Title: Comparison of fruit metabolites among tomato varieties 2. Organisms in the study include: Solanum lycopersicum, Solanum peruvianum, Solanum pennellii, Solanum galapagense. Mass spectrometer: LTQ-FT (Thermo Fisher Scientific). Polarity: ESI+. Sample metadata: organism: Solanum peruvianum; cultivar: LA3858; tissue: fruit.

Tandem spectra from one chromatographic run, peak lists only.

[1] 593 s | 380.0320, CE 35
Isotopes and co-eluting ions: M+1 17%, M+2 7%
major (over 20%): 312.0203.

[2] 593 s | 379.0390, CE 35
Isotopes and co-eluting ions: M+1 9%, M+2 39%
major (over 20%): 309.9283 310.9345.

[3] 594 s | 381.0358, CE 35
major (over 20%): 311.9836 312.9483. minor (up to 5%): 362.9138.

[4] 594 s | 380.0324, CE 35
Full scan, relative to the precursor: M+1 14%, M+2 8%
major (over 20%): 311.9304.

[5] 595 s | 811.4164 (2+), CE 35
major (over 20%): 680.2232 736.9379. moderate (5 to 20%): 666.1933 680.9570 722.7676 788.2750 788.9777 793.6018 1164.4935 1165.4657 1222.5811. minor (up to 5%): 666.9846 723.5743 728.1295 737.9369 801.9162 995.4346 1065.7848 1066.5569 1166.4812 1221.8107 1223.4435.

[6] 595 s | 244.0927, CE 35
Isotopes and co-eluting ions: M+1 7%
major (over 20%): 112.0589.

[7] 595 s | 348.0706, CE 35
major (over 20%): 136.0965. minor (up to 5%): 119.0616.

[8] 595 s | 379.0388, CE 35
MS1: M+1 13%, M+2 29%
major (over 20%): 309.9601 310.9562.

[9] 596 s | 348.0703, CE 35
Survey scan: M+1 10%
major (over 20%): 136.0858. minor (up to 5%): 119.1461.

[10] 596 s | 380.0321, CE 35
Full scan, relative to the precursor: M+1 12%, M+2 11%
major (over 20%): 311.8907.

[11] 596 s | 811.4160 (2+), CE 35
major (over 20%): 680.5609 736.8691 788.5120. moderate (5 to 20%): 666.1826 679.9586 722.9236 793.7195 1066.4497 1164.5048 1165.5013 1166.5154 1222.5935. minor (up to 5%): 308.0600 666.9269 727.7820 728.4498 737.8547 794.4565 801.9498 994.4895 995.5098 1065.5115 1221.5830.

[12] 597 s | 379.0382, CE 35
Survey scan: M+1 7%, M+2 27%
major (over 20%): 310.0091 310.9922. minor (up to 5%): 305.1913.

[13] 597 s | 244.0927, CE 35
major (over 20%): 202.0183 226.2478. moderate (5 to 20%): 142.9418 163.9652 188.1087 192.1913 198.1234 200.0095 209.0605 214.9629 215.9684. minor (up to 5%): 132.0595 147.1300 162.0622 166.1883 178.2094 190.0654 232.2218.

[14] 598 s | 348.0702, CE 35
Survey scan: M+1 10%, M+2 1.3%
major (over 20%): 136.0764. minor (up to 5%): 119.0865.

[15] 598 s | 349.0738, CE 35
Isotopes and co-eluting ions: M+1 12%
major (over 20%): 136.0614 137.0785. moderate (5 to 20%): 175.1509. minor (up to 5%): 119.0631 120.1514.

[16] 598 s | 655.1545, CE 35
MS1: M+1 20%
major (over 20%): 348.1295. moderate (5 to 20%): 308.1214.

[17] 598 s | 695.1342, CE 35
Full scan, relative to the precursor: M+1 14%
major (over 20%): 348.1331.

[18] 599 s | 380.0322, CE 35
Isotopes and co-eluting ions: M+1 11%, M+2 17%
major (over 20%): 311.9449.

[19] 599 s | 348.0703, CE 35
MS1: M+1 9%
major (over 20%): 136.0769. minor (up to 5%): 119.1106.

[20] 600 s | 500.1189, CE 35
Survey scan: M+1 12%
major (over 20%): 308.1673 464.0559 482.2644. moderate (5 to 20%): 294.1082 306.1615 329.0118 348.9819 353.0955 365.1230 368.0729 377.1497 388.2614 395.2968 401.9049 410.2134 465.2422. minor (up to 5%): 205.1420 262.0649 371.1946 392.2290 404.0916 407.3011 413.1324 440.2884 456.0751.

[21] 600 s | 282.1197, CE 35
major (over 20%): 150.0949.

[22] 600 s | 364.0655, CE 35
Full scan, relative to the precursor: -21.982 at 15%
major (over 20%): 152.0772. minor (up to 5%): 135.0470.

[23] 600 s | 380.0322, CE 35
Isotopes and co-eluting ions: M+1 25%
major (over 20%): 311.9073.

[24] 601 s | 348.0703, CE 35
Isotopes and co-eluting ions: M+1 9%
major (over 20%): 136.0955. moderate (5 to 20%): 119.0537.

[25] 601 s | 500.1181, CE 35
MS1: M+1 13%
major (over 20%): 307.2961 308.0038 338.1587 341.3250 359.0274 392.1758 481.9148. moderate (5 to 20%): 193.9932 251.1764 270.2289 371.0643 379.9390 411.9478 472.2430. minor (up to 5%): 422.2364 463.7754.

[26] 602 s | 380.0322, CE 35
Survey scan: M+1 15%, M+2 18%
major (over 20%): 311.9297.

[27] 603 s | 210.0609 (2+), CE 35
major (over 20%): 192.9401. moderate (5 to 20%): 175.0177.

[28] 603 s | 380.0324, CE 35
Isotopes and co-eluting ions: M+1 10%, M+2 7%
major (over 20%): 311.9410.

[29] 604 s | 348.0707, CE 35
major (over 20%): 136.0837. minor (up to 5%): 119.1216.

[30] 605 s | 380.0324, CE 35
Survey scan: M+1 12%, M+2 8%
major (over 20%): 311.9169.
